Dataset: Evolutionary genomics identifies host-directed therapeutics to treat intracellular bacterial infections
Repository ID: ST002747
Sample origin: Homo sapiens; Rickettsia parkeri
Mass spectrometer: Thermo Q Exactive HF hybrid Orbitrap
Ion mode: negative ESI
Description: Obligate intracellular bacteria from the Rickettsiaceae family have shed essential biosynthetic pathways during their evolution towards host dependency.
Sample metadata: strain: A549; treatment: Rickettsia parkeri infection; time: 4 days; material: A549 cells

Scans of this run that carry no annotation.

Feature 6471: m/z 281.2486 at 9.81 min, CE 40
262.881: 5
281.248: 999

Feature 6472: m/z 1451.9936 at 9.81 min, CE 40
152.995: 257
253.218: 50
254.944: 48
255.233: 310
281.249: 605
283.264: 45
301.778: 63
417.242: 21
831.454: 43
857.475: 48
1451.993: 999

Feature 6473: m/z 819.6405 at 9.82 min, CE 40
67.982: 103
147.871: 138
200.251: 111
301.782: 129
627.521: 999
664.766: 131
759.616: 516

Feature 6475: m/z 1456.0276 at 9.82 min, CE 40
152.995: 323
281.248: 999
417.241: 156
435.251: 39
699.498: 437
755.524: 38
835.491: 45
1456.027: 690

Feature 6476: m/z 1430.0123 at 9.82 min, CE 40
152.995: 484
253.217: 78
255.233: 471
281.249: 999
283.264: 79
391.225: 95
417.241: 180
435.250: 39
671.467: 55
673.482: 324
699.498: 339
701.512: 55
809.476: 35
1430.011: 898

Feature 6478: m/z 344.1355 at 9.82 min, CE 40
54.006: 681
87.990: 690
102.124: 799
139.867: 999

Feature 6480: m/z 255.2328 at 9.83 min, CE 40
208.028: 11
255.233: 999

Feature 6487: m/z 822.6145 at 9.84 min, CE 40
61.987: 999
297.117: 43
301.804: 66
520.848: 47

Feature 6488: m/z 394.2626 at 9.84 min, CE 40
58.762: 311
61.987: 999
68.816: 358
96.698: 343
179.106: 369
252.258: 339
373.542: 370

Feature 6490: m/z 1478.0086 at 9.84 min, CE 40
152.995: 204
254.944: 39
281.249: 860
857.472: 94
1478.009: 999

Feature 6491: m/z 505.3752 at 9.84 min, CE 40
59.013: 999
301.778: 55
301.816: 38
445.356: 59

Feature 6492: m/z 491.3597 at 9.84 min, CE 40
84.894: 164
123.846: 158
201.937: 183
301.774: 999
301.817: 540

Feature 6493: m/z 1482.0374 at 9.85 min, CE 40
152.995: 443
279.233: 74
281.249: 835
282.252: 153
301.774: 26
307.263: 178
309.280: 43
417.240: 110
699.499: 203
725.511: 205
727.537: 32
1482.036: 999

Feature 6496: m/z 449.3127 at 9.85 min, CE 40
54.991: 428
64.980: 447
156.895: 574
269.220: 475
280.778: 536
301.782: 999
374.145: 516

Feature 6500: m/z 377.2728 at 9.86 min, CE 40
112.894: 240
278.196: 231
301.768: 909
301.813: 999

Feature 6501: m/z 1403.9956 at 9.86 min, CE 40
96.968: 48
152.995: 511
155.997: 37
253.217: 33
255.233: 999
281.248: 474
283.264: 31
391.227: 140
409.235: 36
417.240: 42
673.482: 515
729.506: 37
809.470: 56
1403.995: 876

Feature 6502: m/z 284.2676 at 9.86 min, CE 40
59.012: 40
119.697: 38
138.634: 50
238.253: 42
275.674: 40
284.268: 999

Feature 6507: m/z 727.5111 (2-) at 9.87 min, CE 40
152.995: 101
281.249: 999
282.251: 68
301.797: 53
417.242: 166
595.389: 58
1173.771: 62

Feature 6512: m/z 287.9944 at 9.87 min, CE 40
53.989: 47
59.013: 999
61.073: 44
79.986: 49
227.972: 77

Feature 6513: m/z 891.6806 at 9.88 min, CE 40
351.802: 265
391.851: 318
407.178: 292
569.967: 279
699.561: 999
741.603: 764
831.654: 403

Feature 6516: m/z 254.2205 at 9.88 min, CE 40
58.706: 88
59.013: 52
64.633: 53
67.588: 56
68.364: 55
71.304: 62
74.202: 55
88.257: 61
105.339: 64
122.307: 66
200.677: 56
230.601: 73
248.693: 60
254.220: 999

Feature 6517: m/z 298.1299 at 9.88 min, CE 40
60.974: 355
66.885: 54
87.902: 63
138.130: 60
166.032: 171
184.015: 72
184.043: 999

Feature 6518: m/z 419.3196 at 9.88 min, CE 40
53.104: 294
59.013: 999
79.808: 283
105.338: 313
112.309: 334
235.595: 344
246.265: 329
346.162: 287

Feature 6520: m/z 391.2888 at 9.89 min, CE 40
59.013: 999

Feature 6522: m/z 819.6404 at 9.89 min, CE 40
69.845: 110
73.441: 95
74.241: 88
78.466: 111
79.513: 92
229.661: 107
272.586: 109
301.785: 999
627.519: 801
759.616: 464

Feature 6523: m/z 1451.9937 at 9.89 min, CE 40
152.995: 230
214.953: 30
218.945: 28
253.219: 71
255.233: 266
281.249: 551
301.795: 41
310.012: 31
485.184: 32
831.461: 43
1451.991: 999

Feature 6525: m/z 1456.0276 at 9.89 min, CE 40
152.995: 347
281.249: 999
417.241: 171
435.252: 46
699.498: 494
755.523: 39
835.491: 40
1456.026: 777

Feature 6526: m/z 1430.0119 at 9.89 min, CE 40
152.995: 571
253.216: 95
255.233: 425
281.249: 999
283.266: 113
391.226: 70
417.241: 172
435.252: 42
671.464: 41
673.481: 290
699.499: 286
701.510: 67
835.491: 42
1430.011: 824

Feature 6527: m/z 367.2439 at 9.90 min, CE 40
66.954: 473
84.933: 461
136.906: 490
169.137: 410
301.796: 999

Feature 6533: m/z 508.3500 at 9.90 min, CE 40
59.013: 434
61.987: 999
69.012: 311
301.804: 498
335.682: 372

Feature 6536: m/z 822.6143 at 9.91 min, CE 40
61.987: 999
102.983: 34
212.116: 33
239.035: 35
279.319: 36
301.767: 36
301.802: 35
329.075: 35
358.752: 33
400.860: 41

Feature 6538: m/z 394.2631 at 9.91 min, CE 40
61.987: 999
125.065: 162
219.825: 166
309.170: 152

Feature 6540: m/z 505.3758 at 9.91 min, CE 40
59.013: 999
301.758: 39
301.801: 168
331.267: 32
445.353: 86

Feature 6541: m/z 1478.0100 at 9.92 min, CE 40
152.995: 230
254.943: 42
281.249: 999
301.793: 32
857.476: 86
1478.008: 885

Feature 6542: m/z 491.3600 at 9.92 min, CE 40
57.926: 110
126.117: 114
154.021: 108
301.800: 999
388.383: 102

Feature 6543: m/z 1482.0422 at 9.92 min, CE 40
152.995: 446
253.217: 41
279.233: 88
281.249: 956
283.261: 43
301.790: 50
307.264: 277
309.280: 61
417.242: 128
435.251: 56
443.255: 58
699.499: 240
725.513: 238
1482.037: 999

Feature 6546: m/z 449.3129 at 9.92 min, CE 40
84.252: 360
85.711: 475
94.439: 436
111.779: 472
183.118: 397
301.806: 999
325.602: 477

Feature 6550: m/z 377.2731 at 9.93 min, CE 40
53.842: 428
64.120: 372
137.588: 381
151.936: 448
246.443: 414
301.795: 999
336.531: 433

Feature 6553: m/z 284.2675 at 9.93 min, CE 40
61.987: 37
137.120: 31
158.010: 36
284.267: 999

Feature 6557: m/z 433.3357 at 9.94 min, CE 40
59.013: 999
169.974: 127
230.084: 107
301.800: 536
309.891: 104
353.345: 119
356.971: 106
394.181: 116

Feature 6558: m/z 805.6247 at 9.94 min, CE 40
59.013: 410
62.904: 403
76.988: 364
98.024: 455
301.784: 682
304.055: 393
456.296: 499
530.004: 413
627.524: 999
759.619: 678

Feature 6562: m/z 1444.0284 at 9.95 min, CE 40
152.995: 523
247.935: 76
255.233: 96
269.248: 373
281.249: 930
301.790: 159
337.396: 67
405.243: 89
417.243: 75
477.194: 69
499.917: 67
687.497: 251
699.498: 292
1444.030: 999

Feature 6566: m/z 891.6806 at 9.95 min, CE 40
294.692: 333
376.088: 340
393.817: 375
420.004: 304
472.170: 369
699.562: 999
741.606: 503
831.658: 624

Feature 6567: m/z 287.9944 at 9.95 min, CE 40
59.013: 999
61.987: 47
85.953: 50
148.824: 49
203.974: 72
227.973: 92
233.923: 46

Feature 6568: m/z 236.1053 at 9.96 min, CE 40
61.987: 483
61.991: 135
97.876: 140
177.091: 535
192.115: 330
236.105: 999

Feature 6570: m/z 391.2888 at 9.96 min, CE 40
59.013: 999

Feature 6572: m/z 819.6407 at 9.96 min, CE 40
97.119: 88
271.339: 84
301.779: 646
344.658: 83
397.486: 85
403.754: 110
609.516: 120
627.523: 999
641.569: 88
697.809: 92
759.625: 407

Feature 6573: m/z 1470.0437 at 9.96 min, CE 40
125.073: 42
152.995: 384
226.025: 47
281.249: 999
295.264: 217
301.783: 71
417.244: 131
699.498: 271
713.513: 230
870.094: 48
1470.042: 779

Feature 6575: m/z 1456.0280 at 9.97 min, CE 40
152.995: 321
281.249: 999
301.780: 71
417.241: 147
435.250: 34
699.498: 426
835.486: 47
1456.027: 688

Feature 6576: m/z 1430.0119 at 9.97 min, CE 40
152.995: 411
253.217: 118
255.234: 310
281.248: 999
281.734: 95
301.779: 159
361.251: 82
417.240: 164
439.218: 83
621.994: 100
671.478: 92
673.480: 195
699.495: 346
1430.010: 917

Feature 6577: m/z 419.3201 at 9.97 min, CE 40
59.013: 999
59.943: 231
73.965: 350
187.824: 236
255.231: 377
301.769: 692
301.811: 903

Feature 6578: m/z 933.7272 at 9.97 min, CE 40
118.912: 168
222.817: 196
301.775: 269
343.408: 206
379.383: 189
426.850: 203
442.338: 187
741.615: 999
873.715: 293
884.671: 210

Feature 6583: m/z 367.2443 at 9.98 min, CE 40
53.331: 505
54.218: 496
61.987: 771
247.571: 546
301.793: 999

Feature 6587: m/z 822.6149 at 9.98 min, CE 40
59.013: 49
61.987: 999
301.797: 63
331.738: 46
437.406: 48

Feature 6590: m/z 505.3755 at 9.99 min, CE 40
59.013: 999
301.777: 39
331.267: 37
445.354: 78

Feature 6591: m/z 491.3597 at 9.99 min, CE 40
100.027: 432
150.875: 457
301.792: 999
364.942: 412
453.950: 438
483.475: 436

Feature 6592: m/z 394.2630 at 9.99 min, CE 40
59.013: 359
61.987: 999
301.783: 541
301.818: 167
309.175: 190

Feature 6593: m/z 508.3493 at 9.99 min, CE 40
58.123: 268
60.790: 273
61.987: 999
69.704: 262
77.666: 260
301.791: 551
454.820: 295

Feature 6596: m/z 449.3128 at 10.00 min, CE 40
61.062: 290
87.087: 259
108.090: 252
149.054: 295
301.798: 999

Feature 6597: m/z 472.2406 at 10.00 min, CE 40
50.221: 126
61.987: 999
63.842: 119
72.588: 137
94.776: 157
140.219: 120
182.606: 126
205.551: 159
301.790: 258
307.498: 132
321.980: 144
334.533: 124
339.456: 141

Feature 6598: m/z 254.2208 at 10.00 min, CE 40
138.107: 64
228.854: 65
254.220: 999

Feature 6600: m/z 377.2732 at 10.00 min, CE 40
62.041: 368
79.902: 326
291.258: 418
301.778: 999

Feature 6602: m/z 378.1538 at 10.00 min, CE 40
61.987: 999
96.959: 331
108.120: 218
205.953: 223
212.156: 185
220.146: 233
221.155: 528
236.106: 258
301.781: 351
311.872: 221
369.156: 226
378.153: 477

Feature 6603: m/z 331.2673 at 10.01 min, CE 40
73.090: 72
193.894: 75
295.247: 173
301.794: 137
313.257: 209
331.268: 999

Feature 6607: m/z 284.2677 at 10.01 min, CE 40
56.878: 36
58.702: 41
61.987: 80
62.166: 36
79.452: 41
82.849: 37
89.577: 36
185.416: 38
196.036: 43
284.268: 999

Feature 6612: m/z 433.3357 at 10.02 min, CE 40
59.013: 999
72.962: 96
223.110: 102
301.801: 146

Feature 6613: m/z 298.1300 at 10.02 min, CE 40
53.912: 62
60.974: 264
61.987: 58
73.076: 60
86.058: 61
164.017: 69
166.033: 210
183.011: 68
184.014: 59
184.043: 999
218.054: 59

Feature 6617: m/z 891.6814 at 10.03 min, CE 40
98.063: 214
301.781: 999
490.722: 218
634.124: 256
699.562: 987
741.611: 509
751.585: 253
780.070: 242
831.659: 464

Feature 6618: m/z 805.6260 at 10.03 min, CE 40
87.079: 226
301.788: 488
385.125: 285
627.520: 999
759.617: 458

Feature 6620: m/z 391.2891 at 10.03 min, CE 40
59.013: 999

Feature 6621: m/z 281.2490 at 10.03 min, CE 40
52.899: 5
281.248: 999

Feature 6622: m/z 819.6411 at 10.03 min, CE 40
74.017: 86
172.022: 79
301.788: 125
382.419: 77
584.935: 81
627.521: 999
654.563: 84
759.613: 341

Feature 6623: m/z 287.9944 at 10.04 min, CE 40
59.013: 999
61.987: 65
64.075: 43
69.089: 46
137.906: 44
175.172: 54
227.974: 84

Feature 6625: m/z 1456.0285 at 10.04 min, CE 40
120.054: 32
152.995: 326
281.249: 999
281.284: 67
282.254: 35
283.266: 46
301.807: 81
417.243: 140
435.252: 45
592.424: 41
699.498: 371
1456.026: 733

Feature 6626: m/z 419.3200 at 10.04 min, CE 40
59.013: 999
210.806: 350
301.781: 698
303.806: 285
312.781: 246
337.236: 272
345.678: 265
380.861: 240

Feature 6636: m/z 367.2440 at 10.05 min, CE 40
188.811: 215
217.003: 237
301.788: 999

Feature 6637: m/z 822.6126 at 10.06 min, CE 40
61.987: 999
78.650: 47
78.785: 47
218.103: 53

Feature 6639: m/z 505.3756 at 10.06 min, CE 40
59.013: 999
301.779: 35
445.353: 70

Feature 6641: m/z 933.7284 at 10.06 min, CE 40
96.133: 202
104.987: 174
301.792: 210
317.840: 164
429.076: 240
741.605: 999
873.716: 317
922.663: 207

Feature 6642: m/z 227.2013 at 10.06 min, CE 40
57.033: 65
57.954: 60
92.128: 71
96.111: 63
122.844: 73
185.046: 104
227.201: 999

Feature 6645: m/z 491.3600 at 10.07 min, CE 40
57.013: 660
60.751: 705
65.797: 631
72.550: 622
75.747: 626
301.803: 999
318.494: 869
391.236: 948

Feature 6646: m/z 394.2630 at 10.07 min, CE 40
59.013: 279
61.959: 188
61.987: 999
188.225: 172
301.793: 602
309.172: 244

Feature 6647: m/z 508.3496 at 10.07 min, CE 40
59.013: 572
61.987: 999
67.907: 257
105.920: 297
246.224: 312
301.807: 325

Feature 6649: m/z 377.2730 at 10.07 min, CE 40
51.932: 372
215.950: 391
301.802: 999
370.890: 326

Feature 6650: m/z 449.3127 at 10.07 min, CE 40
128.841: 799
301.793: 999
345.956: 728
360.743: 742

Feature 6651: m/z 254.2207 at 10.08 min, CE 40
84.872: 73
160.120: 66
198.031: 72
244.053: 67
248.789: 66
254.220: 999

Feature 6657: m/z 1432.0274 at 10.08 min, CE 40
152.995: 555
255.233: 657
281.249: 526
283.265: 721
301.783: 72
391.225: 121
419.259: 101
673.482: 349
685.587: 64
701.512: 343
704.262: 60
782.149: 63
809.463: 54
1432.023: 999

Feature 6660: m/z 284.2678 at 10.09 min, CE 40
69.520: 35
86.120: 38
107.451: 46
114.892: 39
206.542: 36
284.267: 999

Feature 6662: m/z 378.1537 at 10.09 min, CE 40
61.987: 999
63.956: 148
215.935: 141
220.147: 433
221.155: 401
236.105: 415
239.139: 142
293.176: 253
301.784: 243
373.727: 165
378.152: 488

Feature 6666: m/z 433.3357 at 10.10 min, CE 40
59.012: 999
101.896: 113
240.170: 116
301.769: 122
301.804: 152
302.947: 119

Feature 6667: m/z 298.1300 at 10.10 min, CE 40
60.974: 387
61.987: 81
164.017: 77
166.032: 156
182.026: 68
184.043: 999
